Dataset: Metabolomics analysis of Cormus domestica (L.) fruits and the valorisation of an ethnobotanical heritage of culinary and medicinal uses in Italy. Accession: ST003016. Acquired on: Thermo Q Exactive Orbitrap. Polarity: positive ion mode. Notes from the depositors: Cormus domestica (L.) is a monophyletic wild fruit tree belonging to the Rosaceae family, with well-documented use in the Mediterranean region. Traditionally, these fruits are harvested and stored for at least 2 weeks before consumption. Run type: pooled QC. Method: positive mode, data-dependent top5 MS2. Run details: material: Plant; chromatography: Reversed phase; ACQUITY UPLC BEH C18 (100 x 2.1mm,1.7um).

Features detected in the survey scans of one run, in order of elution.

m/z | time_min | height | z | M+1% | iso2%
511.339 | 9.96 | 8.7e5 | - | - | -
290.986 | 9.96 | 6.2e5 | - | - | -
343.195 | 9.97 | 6.9e6 | - | - | -
641.365 | 9.97 | 5.4e6 | 1 | 29 | -
685.392 | 9.97 | 4.4e6 | 1 | 41 | -
74.379 | 9.97 | 4.1e6 | - | - | -
324.253 | 9.97 | 3.2e6 | - | - | -
107.049 | 9.97 | 3.1e6 | - | - | -
74.377 | 9.97 | 3.0e6 | - | - | -
73.828 | 9.97 | 2.4e6 | - | - | -
195.101 | 9.97 | 2.0e6 | - | - | -
73.827 | 9.97 | 1.8e6 | - | - | -
562.393 | 9.97 | 1.6e6 | - | - | -
737.407 | 9.97 | 1.3e6 | - | - | -
693.380 | 9.97 | 8.6e5 | - | - | -
351.181 | 9.97 | 7.0e5 | - | - | -
634.452 | 9.97 | 6.8e5 | - | - | -
365.208 | 9.99 | 6.4e6 | 2 | 40 | -
467.291 | 9.99 | 6.2e6 | 2 | 33 | -
387.221 | 9.99 | 4.8e6 | - | - | -
823.541 | 9.99 | 3.6e6 | - | - | -
729.419 | 9.99 | 3.0e6 | 1 | 50 | -
409.234 | 9.99 | 2.6e6 | - | - | -
79.271 | 9.99 | 2.6e6 | - | - | -
773.444 | 9.99 | 2.3e6 | - | - | -
79.269 | 9.99 | 2.2e6 | - | - | -
84.162 | 9.99 | 1.6e6 | - | - | -
78.720 | 9.99 | 1.5e6 | - | - | -
84.161 | 9.99 | 1.5e6 | - | - | -
78.719 | 9.99 | 1.2e6 | - | - | -
465.241 | 9.99 | 9.4e5 | - | - | -
889.549 | 10.00 | 6.7e6 | 1 | 49 | -
429.301 | 10.00 | 6.0e6 | 2 | 47 | -
360.362 | 10.00 | 5.9e6 | 1 | 27 | -
445.278 | 10.00 | 5.7e6 | - | - | -
451.314 | 10.00 | 5.1e6 | 2 | 59 | -
522.308 | 10.00 | 4.9e6 | - | - | -
519.831 | 10.00 | 4.6e6 | 2 | 53 | -
884.593 | 10.00 | 4.4e6 | 1 | 46 | -
473.327 | 10.00 | 3.8e6 | - | - | -
407.288 | 10.00 | 3.1e6 | - | - | -
446.236 | 10.00 | 2.2e6 | 2 | 33 | -
293.209 | 10.00 | 2.1e6 | - | - | -
933.575 | 10.00 | 2.1e6 | - | - | -
489.304 | 10.00 | 1.9e6 | - | - | -
424.224 | 10.00 | 1.8e6 | - | - | -
455.351 | 10.00 | 1.2e6 | - | - | -
280.263 | 10.00 | 1.1e6 | - | - | -
566.334 | 10.00 | 8.8e5 | - | - | -
591.271 | 10.00 | 8.6e5 | - | - | -
320.256 | 10.01 | 4.7e6 | - | - | -
298.274 | 10.01 | 1.1e6 | - | - | -
467.349 | 10.01 | 1.0e6 | - | - | -
319.224 | 10.03 | 3.3e6 | 1 | 18 | -
249.182 | 10.03 | 1.5e6 | - | - | -
373.162 | 10.03 | 1.2e6 | - | - | -
279.193 | 10.03 | 1.2e6 | - | - | -
463.339 | 10.03 | 9.0e5 | - | - | -
439.318 | 10.03 | 8.4e5 | - | - | -
283.224 | 10.04 | 1.8e6 | - | - | -
297.241 | 10.04 | 1.7e6 | 1 | 19 | -
228.232 | 10.05 | 3.5e6 | - | - | -
250.214 | 10.05 | 2.0e6 | - | - | -
252.232 | 10.07 | 1.2e6 | - | - | -
499.375 | 10.07 | 7.2e5 | - | - | -
405.297 | 10.07 | 6.3e5 | - | - | -
391.318 | 10.08 | 4.2e6 | 1 | 24 | -
307.224 | 10.08 | 2.2e6 | 1 | 16 | -
274.214 | 10.08 | 1.9e6 | 1 | 21 | -
353.266 | 10.09 | 3.4e6 | 1 | 22 | -
262.214 | 10.09 | 2.3e6 | - | - | -
307.261 | 10.09 | 2.1e6 | - | - | -
104.107 | 10.09 | 1.9e6 | - | - | -
240.232 | 10.09 | 1.9e6 | - | - | -
493.328 | 10.09 | 1.2e6 | - | - | -
337.235 | 10.09 | 1.1e6 | - | - | -
311.219 | 10.09 | 8.8e5 | - | - | -
445.328 | 10.09 | 6.6e5 | - | - | -
367.282 | 10.09 | 5.8e5 | - | - | -
465.333 | 10.09 | 5.6e5 | - | - | -
483.380 | 10.11 | 6.0e6 | 1 | 34 | -
269.209 | 10.11 | 8.7e5 | - | - | -
321.240 | 10.12 | 5.8e6 | 1 | 20 | -
311.294 | 10.12 | 4.6e6 | 1 | 23 | -
313.273 | 10.12 | 2.3e6 | - | - | -
419.313 | 10.12 | 2.2e6 | 1 | 30 | -
141.958 | 10.12 | 1.6e6 | - | - | -
162.991 | 10.12 | 1.1e6 | - | - | -
349.271 | 10.12 | 6.1e5 | - | - | -
298.214 | 10.12 | 6.0e5 | - | - | -
293.209 | 10.13 | 1.9e6 | - | - | -
299.258 | 10.13 | 1.4e6 | - | - | -
395.277 | 10.13 | 9.9e5 | - | - | -
675.470 | 10.15 | 3.2e6 | - | - | -
355.152 | 10.15 | 1.2e6 | - | - | -
389.302 | 10.15 | 1.0e6 | - | - | -
401.302 | 10.15 | 7.2e5 | - | - | -
253.214 | 10.15 | 6.3e5 | - | - | -
465.355 | 10.15 | 6.3e5 | - | - | -
312.362 | 10.16 | 4.3e6 | - | - | -
391.245 | 10.16 | 1.7e6 | - | - | -
305.211 | 10.16 | 1.3e6 | - | - | -
358.368 | 10.16 | 1.3e6 | - | - | -
485.112 | 10.17 | 5.5e6 | 1 | 36 | 26
331.224 | 10.17 | 4.0e6 | 1 | 21 | -
437.341 | 10.17 | 2.5e6 | - | - | -
309.241 | 10.17 | 1.7e6 | 1 | 18 | -
409.346 | 10.17 | 1.5e6 | 1 | 38 | -
140.068 | 10.17 | 1.4e6 | - | - | -
335.292 | 10.17 | 1.4e6 | - | - | -
463.130 | 10.17 | 1.2e6 | - | - | -
309.276 | 10.17 | 1.2e6 | - | - | -
371.101 | 10.17 | 8.7e5 | - | - | -
490.389 | 10.17 | 6.4e5 | - | - | -
456.355 | 10.19 | 1.4e6 | - | - | -
327.250 | 10.19 | 8.1e5 | - | - | -
379.245 | 10.19 | 8.1e5 | - | - | -
363.250 | 10.19 | 6.1e5 | - | - | -
323.255 | 10.20 | 6.0e6 | 1 | 17 | -
283.263 | 10.20 | 2.6e6 | - | - | -
162.992 | 10.20 | 9.5e5 | - | - | -
235.205 | 10.20 | 8.8e5 | - | - | -
312.184 | 10.21 | 3.5e6 | - | - | -
149.023 | 10.21 | 1.8e6 | - | - | -
293.247 | 10.21 | 1.3e6 | - | - | -
421.329 | 10.21 | 8.3e5 | - | - | -
375.250 | 10.21 | 6.3e5 | - | - | -
285.278 | 10.21 | 5.9e5 | - | - | -
407.277 | 10.21 | 5.9e5 | - | - | -
307.261 | 10.23 | 2.1e6 | - | - | -
425.109 | 10.23 | 1.7e6 | 1 | 29 | -
589.341 | 10.23 | 1.3e6 | - | - | -
325.235 | 10.23 | 1.1e6 | - | - | -
395.313 | 10.23 | 9.3e5 | - | - | -
205.158 | 10.23 | 9.1e5 | - | - | -
419.276 | 10.23 | 7.7e5 | - | - | -
429.261 | 10.23 | 7.0e5 | - | - | -
361.271 | 10.23 | 6.4e5 | - | - | -
407.313 | 10.24 | 3.1e6 | 1 | 27 | -
261.221 | 10.24 | 2.4e6 | - | - | -
371.162 | 10.24 | 2.2e6 | 1 | 17 | -
227.125 | 10.24 | 1.3e6 | - | - | -
463.303 | 10.24 | 8.2e5 | - | - | -
368.217 | 10.24 | 6.8e5 | - | - | -
507.329 | 10.24 | 5.8e5 | - | - | -
316.204 | 10.25 | 3.3e6 | 1 | 26 | -
104.107 | 10.25 | 2.4e6 | - | - | -
337.235 | 10.25 | 1.7e6 | - | - | -
362.200 | 10.25 | 1.7e6 | - | - | -
240.232 | 10.25 | 1.7e6 | - | - | -
262.214 | 10.25 | 1.4e6 | - | - | -
323.306 | 10.25 | 1.2e6 | - | - | -
307.203 | 10.25 | 7.2e5 | - | - | -
357.147 | 10.25 | 6.4e5 | - | - | -
349.181 | 10.25 | 6.4e5 | - | - | -
363.287 | 10.27 | 6.7e6 | 1 | 22 | -
478.292 | 10.27 | 4.2e6 | - | - | -
297.240 | 10.27 | 3.9e6 | 1 | 16 | -
430.389 | 10.27 | 3.3e6 | - | - | -
293.209 | 10.27 | 2.4e6 | - | - | -
500.274 | 10.27 | 2.2e6 | - | - | -
355.320 | 10.27 | 1.1e6 | - | - | -
341.305 | 10.27 | 1.0e6 | - | - | -
438.344 | 10.27 | 8.7e5 | - | - | -
323.294 | 10.27 | 8.4e5 | - | - | -
455.352 | 10.28 | 4.5e6 | - | - | -
514.425 | 10.28 | 1.5e6 | - | - | -
207.174 | 10.28 | 1.5e6 | - | - | -
343.284 | 10.28 | 1.0e6 | - | - | -
493.309 | 10.28 | 9.5e5 | - | - | -
288.230 | 10.28 | 8.8e5 | - | - | -
403.318 | 10.29 | 4.6e6 | - | - | -
380.337 | 10.29 | 1.8e6 | - | - | -
257.189 | 10.29 | 1.4e6 | - | - | -
381.336 | 10.29 | 1.1e6 | - | - | -
336.310 | 10.29 | 6.8e5 | - | - | -
151.096 | 10.29 | 5.8e5 | - | - | -
468.389 | 10.31 | 2.9e6 | 1 | 24 | -
424.363 | 10.31 | 2.4e6 | 1 | 22 | -
467.349 | 10.31 | 1.4e6 | 1 | 35 | -
209.114 | 10.31 | 6.9e5 | - | - | -
473.344 | 10.32 | 7.0e6 | 1 | 29 | -
292.203 | 10.32 | 5.8e6 | - | - | -
517.371 | 10.32 | 4.5e6 | 1 | 28 | -
512.415 | 10.32 | 2.8e6 | 1 | 29 | -
605.423 | 10.32 | 2.0e6 | 1 | 36 | -
556.441 | 10.32 | 1.7e6 | 1 | 36 | -
600.467 | 10.32 | 1.4e6 | 1 | 39 | -
323.219 | 10.32 | 1.3e6 | - | - | -
483.381 | 10.32 | 1.2e6 | - | - | -
644.494 | 10.32 | 9.2e5 | - | - | -
380.245 | 10.32 | 7.8e5 | - | - | -
237.221 | 10.33 | 4.9e6 | - | - | -
344.217 | 10.33 | 4.4e6 | - | - | -
362.166 | 10.33 | 4.2e6 | - | - | -
299.305 | 10.33 | 4.1e6 | - | - | -
364.163 | 10.33 | 2.2e6 | - | - | -
354.172 | 10.33 | 1.9e6 | - | - | -
219.210 | 10.33 | 1.6e6 | - | - | -
649.449 | 10.33 | 1.5e6 | 1 | 35 | -
322.223 | 10.33 | 1.4e6 | - | - | -
693.475 | 10.33 | 8.3e5 | - | - | -
535.339 | 10.33 | 5.8e5 | - | - | -
561.396 | 10.34 | 3.1e6 | 1 | 32 | -
402.258 | 10.34 | 7.6e5 | - | - | -
349.307 | 10.34 | 7.5e5 | - | - | -
437.324 | 10.34 | 6.6e5 | - | - | -
407.350 | 10.34 | 6.2e5 | - | - | -
500.274 | 10.36 | 5.0e6 | - | - | -
313.177 | 10.36 | 2.9e6 | - | - | -
329.245 | 10.36 | 1.7e6 | - | - | -
277.214 | 10.36 | 1.6e6 | - | - | -
280.263 | 10.36 | 1.0e6 | - | - | -
443.205 | 10.36 | 8.1e5 | - | - | -
291.195 | 10.36 | 7.1e5 | - | - | -
347.255 | 10.36 | 6.2e5 | - | - | -
325.235 | 10.37 | 2.7e6 | - | - | -
375.250 | 10.37 | 2.0e6 | - | - | -
179.070 | 10.37 | 1.2e6 | - | - | -
326.200 | 10.37 | 9.9e5 | - | - | -
161.059 | 10.37 | 6.2e5 | - | - | -
253.214 | 10.38 | 4.8e6 | - | - | -
171.138 | 10.38 | 1.1e6 | - | - | -
477.355 | 10.38 | 5.9e5 | - | - | -
493.328 | 10.40 | 4.0e6 | 1 | 31 | -
374.303 | 10.40 | 1.7e6 | - | - | -
279.232 | 10.40 | 1.3e6 | - | - | -
162.991 | 10.40 | 9.8e5 | - | - | -
433.328 | 10.40 | 8.8e5 | - | - | -
267.039 | 10.40 | 6.7e5 | - | - | -
471.346 | 10.40 | 6.0e5 | - | - | -
465.282 | 10.41 | 4.8e6 | 1 | 28 | -
275.258 | 10.41 | 2.6e6 | - | - | -
629.402 | 10.41 | 1.7e6 | 1 | 35 | -
377.302 | 10.41 | 1.6e6 | - | - | -
295.263 | 10.41 | 1.4e6 | 1 | 25 | -
487.231 | 10.41 | 6.9e5 | - | - | -
473.344 | 10.42 | 5.6e6 | 1 | 29 | -
517.370 | 10.42 | 3.5e6 | - | - | -
561.396 | 10.42 | 2.8e6 | - | - | -
512.415 | 10.42 | 2.2e6 | - | - | -
468.389 | 10.42 | 2.2e6 | - | - | -
424.363 | 10.42 | 1.8e6 | - | - | -
556.441 | 10.42 | 1.7e6 | - | - | -
380.337 | 10.42 | 1.7e6 | - | - | -
605.423 | 10.42 | 1.6e6 | - | - | -
363.310 | 10.42 | 1.0e6 | - | - | -
361.235 | 10.44 | 2.1e6 | - | - | -
357.203 | 10.45 | 3.9e6 | - | - | -
149.023 | 10.45 | 1.7e6 | - | - | -
141.958 | 10.45 | 1.3e6 | - | - | -
267.229 | 10.45 | 1.3e6 | - | - | -
162.991 | 10.45 | 9.6e5 | - | - | -
315.253 | 10.46 | 2.9e6 | - | - | -
217.143 | 10.46 | 5.8e5 | - | - | -
245.226 | 10.48 | 5.4e6 | - | - | -
388.182 | 10.48 | 4.9e6 | - | - | -
348.238 | 10.48 | 4.1e6 | - | - | -
390.179 | 10.48 | 3.2e6 | - | - | -
380.187 | 10.48 | 2.6e6 | - | - | -
339.337 | 10.48 | 2.6e6 | - | - | -
392.177 | 10.48 | 2.2e6 | - | - | -
311.306 | 10.48 | 2.2e6 | - | - | -
184.169 | 10.48 | 2.0e6 | - | - | -
75.560 | 10.48 | 1.9e6 | - | - | -
198.185 | 10.48 | 1.6e6 | - | - | -
170.154 | 10.48 | 1.4e6 | - | - | -
431.349 | 10.48 | 1.2e6 | - | - | -
156.138 | 10.48 | 1.2e6 | - | - | -
394.352 | 10.50 | 4.2e6 | 1 | 20 | -
377.326 | 10.50 | 2.1e6 | 1 | 19 | -
663.465 | 10.50 | 1.9e6 | - | - | -
350.326 | 10.50 | 1.9e6 | 1 | 23 | -
151.096 | 10.50 | 1.2e6 | - | - | -
195.122 | 10.50 | 1.1e6 | - | - | -
422.384 | 10.50 | 7.9e5 | - | - | -
107.070 | 10.50 | 6.7e5 | - | - | -
413.287 | 10.50 | 6.4e5 | - | - | -
333.300 | 10.50 | 6.3e5 | - | - | -
365.240 | 10.50 | 6.2e5 | - | - | -
531.386 | 10.52 | 6.2e6 | 1 | 31 | -
267.647 | 10.52 | 6.0e6 | - | - | -
482.405 | 10.52 | 4.5e6 | 1 | 31 | -
575.412 | 10.52 | 4.4e6 | 1 | 36 | -
526.431 | 10.52 | 4.3e6 | - | - | -
438.379 | 10.52 | 4.2e6 | 1 | 31 | -
433.365 | 10.52 | 3.3e6 | 1 | 30 | -
570.457 | 10.52 | 2.9e6 | 1 | 30 | -
619.438 | 10.52 | 2.7e6 | 1 | 40 | -
614.483 | 10.52 | 2.0e6 | - | - | -
326.245 | 10.52 | 1.4e6 | - | - | -
421.329 | 10.52 | 8.9e5 | - | - | -
702.535 | 10.52 | 7.7e5 | - | - | -
421.352 | 10.52 | 7.4e5 | - | - | -
369.261 | 10.52 | 7.4e5 | - | - | -
353.230 | 10.53 | 1.0e6 | - | - | -
297.279 | 10.54 | 2.9e6 | - | - | -
352.216 | 10.54 | 2.5e6 | - | - | -
658.509 | 10.54 | 1.5e6 | 1 | 29 | -
461.360 | 10.54 | 1.4e6 | - | - | -
664.467 | 10.54 | 7.1e5 | - | - | -
405.203 | 10.56 | 6.0e5 | - | - | -
88.991 | 10.57 | 1.5e6 | - | - | -
441.282 | 10.57 | 1.4e6 | - | - | -
162.991 | 10.57 | 9.8e5 | - | - | -
499.128 | 10.58 | 1.9e6 | 1 | 42 | 30
353.341 | 10.58 | 1.8e6 | - | - | -
339.250 | 10.58 | 1.2e6 | - | - | -
494.172 | 10.58 | 9.2e5 | - | - | -
445.119 | 10.58 | 8.1e5 | - | - | -
371.162 | 10.58 | 7.9e5 | - | - | -
522.355 | 10.60 | 4.6e6 | 1 | 31 | -
544.337 | 10.60 | 3.6e6 | - | - | -
351.250 | 10.60 | 2.3e6 | - | - | -
537.355 | 10.60 | 6.7e5 | - | - | -
383.277 | 10.60 | 6.3e5 | - | - | -
431.279 | 10.61 | 1.1e6 | - | - | -
339.157 | 10.61 | 7.8e5 | - | - | -
306.279 | 10.62 | 3.0e6 | 1 | 20 | -
368.425 | 10.62 | 2.1e6 | - | - | -
409.266 | 10.62 | 9.1e5 | - | - | -
311.255 | 10.64 | 5.7e6 | - | - | -
479.349 | 10.64 | 5.5e6 | 1 | 32 | -
191.179 | 10.64 | 3.4e6 | 1 | 13 | -
101.008 | 10.64 | 2.9e6 | - | - | -
637.428 | 10.64 | 2.6e6 | - | - | -
681.454 | 10.64 | 2.1e6 | 1 | 40 | -
282.221 | 10.64 | 1.7e6 | - | - | -
501.331 | 10.64 | 1.6e6 | 1 | 35 | -
417.297 | 10.64 | 1.6e6 | - | - | -
725.480 | 10.64 | 1.3e6 | 1 | 38 | -
141.958 | 10.64 | 1.3e6 | - | - | -
632.473 | 10.64 | 1.2e6 | 1 | 35 | -
588.446 | 10.64 | 1.1e6 | - | - | -
467.298 | 10.64 | 9.4e5 | - | - | -
162.991 | 10.64 | 8.9e5 | - | - | -
769.506 | 10.64 | 8.1e5 | - | - | -
549.376 | 10.65 | 4.7e6 | 1 | 29 | -
505.349 | 10.65 | 4.3e6 | 1 | 31 | -
593.402 | 10.65 | 3.9e6 | 1 | 33 | -
461.323 | 10.65 | 3.3e6 | 1 | 34 | -
294.219 | 10.65 | 3.3e6 | 1 | 31 | -
449.360 | 10.65 | 2.5e6 | 1 | 27 | -
544.420 | 10.65 | 9.2e5 | - | - | -
500.394 | 10.65 | 6.6e5 | - | - | -
405.333 | 10.66 | 4.3e6 | - | - | -
457.367 | 10.66 | 3.2e6 | 1 | 29 | -
295.263 | 10.66 | 8.9e5 | - | - | -
316.261 | 10.66 | 8.8e5 | - | - | -
537.376 | 10.66 | 6.5e5 | - | - | -
135.003 | 10.66 | 5.7e5 | - | - | -
220.934 | 10.68 | 2.6e6 | - | - | -
152.947 | 10.68 | 1.7e6 | - | - | -
177.164 | 10.68 | 9.3e5 | - | - | -
411.362 | 10.68 | 8.0e5 | - | - | -
281.245 | 10.68 | 5.9e5 | - | - | -
325.271 | 10.69 | 4.8e6 | - | - | -
445.365 | 10.69 | 2.3e6 | - | - | -
313.273 | 10.69 | 1.4e6 | - | - | -
677.479 | 10.69 | 1.0e6 | - | - | -
162.991 | 10.69 | 9.8e5 | - | - | -
628.499 | 10.69 | 7.5e5 | - | - | -
540.446 | 10.70 | 2.1e6 | 1 | 26 | -
408.368 | 10.70 | 1.9e6 | 1 | 25 | -
496.420 | 10.70 | 1.9e6 | 1 | 28 | -
452.394 | 10.70 | 1.6e6 | 1 | 38 | -
584.473 | 10.70 | 1.4e6 | - | - | -
364.342 | 10.70 | 1.1e6 | - | - | -
151.096 | 10.70 | 7.8e5 | - | - | -
268.263 | 10.72 | 5.7e6 | - | - | -
391.341 | 10.72 | 7.9e5 | - | - | -
313.320 | 10.73 | 5.4e6 | 1 | 22 | -
247.242 | 10.73 | 4.9e6 | - | - | -
382.203 | 10.73 | 4.8e6 | 1 | 34 | 43
76.064 | 10.73 | 4.7e6 | - | - | -
361.235 | 10.73 | 4.7e6 | - | - | -
341.353 | 10.73 | 4.6e6 | 1 | 31 | -
70.569 | 10.73 | 4.1e6 | - | - | -
434.219 | 10.73 | 4.0e6 | 1 | 18 | -
350.253 | 10.73 | 3.5e6 | - | - | -
440.236 | 10.73 | 3.4e6 | - | - | -
394.193 | 10.73 | 3.3e6 | - | - | -
382.279 | 10.73 | 3.3e6 | - | - | -
356.279 | 10.73 | 3.0e6 | - | - | -
393.197 | 10.73 | 2.7e6 | - | - | -
484.324 | 10.73 | 2.4e6 | - | - | -
73.239 | 10.73 | 2.0e6 | - | - | -
502.206 | 10.73 | 1.9e6 | - | - | -
325.322 | 10.73 | 1.9e6 | - | - | -
633.454 | 10.73 | 1.8e6 | 1 | 34 | -
226.216 | 10.73 | 1.6e6 | - | - | -
381.207 | 10.73 | 1.4e6 | - | - | -
341.157 | 10.73 | 9.7e5 | - | - | -
326.275 | 10.73 | 9.3e5 | - | - | -
91.460 | 10.73 | 8.0e5 | - | - | -
281.172 | 10.73 | 7.3e5 | - | - | -
501.376 | 10.74 | 5.9e6 | 1 | 27 | -
519.344 | 10.74 | 4.2e6 | - | - | -
545.401 | 10.74 | 3.8e6 | 1 | 34 | -
589.427 | 10.74 | 2.6e6 | 1 | 52 | -
